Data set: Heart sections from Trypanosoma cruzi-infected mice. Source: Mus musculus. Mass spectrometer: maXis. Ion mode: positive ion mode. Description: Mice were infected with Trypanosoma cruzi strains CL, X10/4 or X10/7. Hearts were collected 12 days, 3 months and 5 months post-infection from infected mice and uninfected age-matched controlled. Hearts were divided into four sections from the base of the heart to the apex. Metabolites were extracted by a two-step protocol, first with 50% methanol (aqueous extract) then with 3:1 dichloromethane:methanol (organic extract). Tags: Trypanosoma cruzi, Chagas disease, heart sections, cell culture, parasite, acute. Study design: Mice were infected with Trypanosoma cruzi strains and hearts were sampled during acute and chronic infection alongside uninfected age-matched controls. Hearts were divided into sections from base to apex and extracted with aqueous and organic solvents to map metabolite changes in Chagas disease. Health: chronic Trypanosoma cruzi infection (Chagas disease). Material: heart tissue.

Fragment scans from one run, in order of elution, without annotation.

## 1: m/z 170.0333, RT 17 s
Small (0-20%)	83.061; 96.068; 102.017; 124.034; 152.023
Large (20-100%)	151.049; 170.033

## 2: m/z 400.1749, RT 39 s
Small (0-20%)	90.056; 91.059; 94.041; 110.033; 114.068; 119.038; 136.063; 138.050
Large (20-100%)	132.078; 137.047

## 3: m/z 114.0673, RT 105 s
Large (20-100%)	79.056; 87.046; 90.949; 100.023; 100.947

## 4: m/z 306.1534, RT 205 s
Large (20-100%)	76.024; 79.058; 81.076; 86.099; 91.055; 102.093; 104.111; 124.998; 131.002; 139.017; 168.076; 182.934; 184.075; 192.927; 199.943; 201.932; 224.000; 231.926; 256.024; 258.009; 272.996; 293.148

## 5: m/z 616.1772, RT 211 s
Small (0-20%)	86.098; 125.002; 184.078; 468.104; 471.120; 482.115; 483.125; 484.134; 485.134; 495.146; 496.150; 498.085; 500.153; 555.173; 559.168; 614.188
Large (20-100%)	497.143; 498.150; 499.154; 557.164; 558.166; 616.176

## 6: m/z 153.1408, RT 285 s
Small (0-20%)	96.089; 110.036; 112.043; 115.966; 125.105; 126.113
Large (20-100%)	153.140

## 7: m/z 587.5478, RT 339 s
Small (0-20%)	89.062; 95.095; 99.082; 105.074; 107.073; 137.135; 153.168; 157.104; 168.111; 184.072; 195.000; 204.139; 207.103; 227.205; 258.037; 269.246; 283.294; 284.276; 299.305; 306.126; 395.298
Large (20-100%)	587.551

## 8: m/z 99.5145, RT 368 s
Small (0-20%)	92.950; 97.068; 98.007
Large (20-100%)	74.939; 75.969; 88.006; 89.007; 97.011

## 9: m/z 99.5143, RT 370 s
Small (0-20%)	92.952; 95.062; 96.957
Large (20-100%)	88.005; 96.870; 97.013; 98.009

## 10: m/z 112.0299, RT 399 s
Small (0-20%)	75.930; 82.982; 86.012; 88.005; 88.028; 88.953; 89.005; 89.957; 92.995; 96.009; 97.040; 98.009; 99.972; 103.951; 104.954; 106.968; 108.003
Large (20-100%)	90.948; 97.013; 106.016; 107.015

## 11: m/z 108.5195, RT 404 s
Small (0-20%)	86.066; 88.948; 95.010; 96.050; 97.992
Large (20-100%)	87.004; 90.947; 96.010; 105.016; 106.016

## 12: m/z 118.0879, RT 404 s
Small (0-20%)	76.940; 83.013; 93.958; 94.939; 95.016; 98.989; 100.113; 111.056
Large (20-100%)	90.947; 118.087
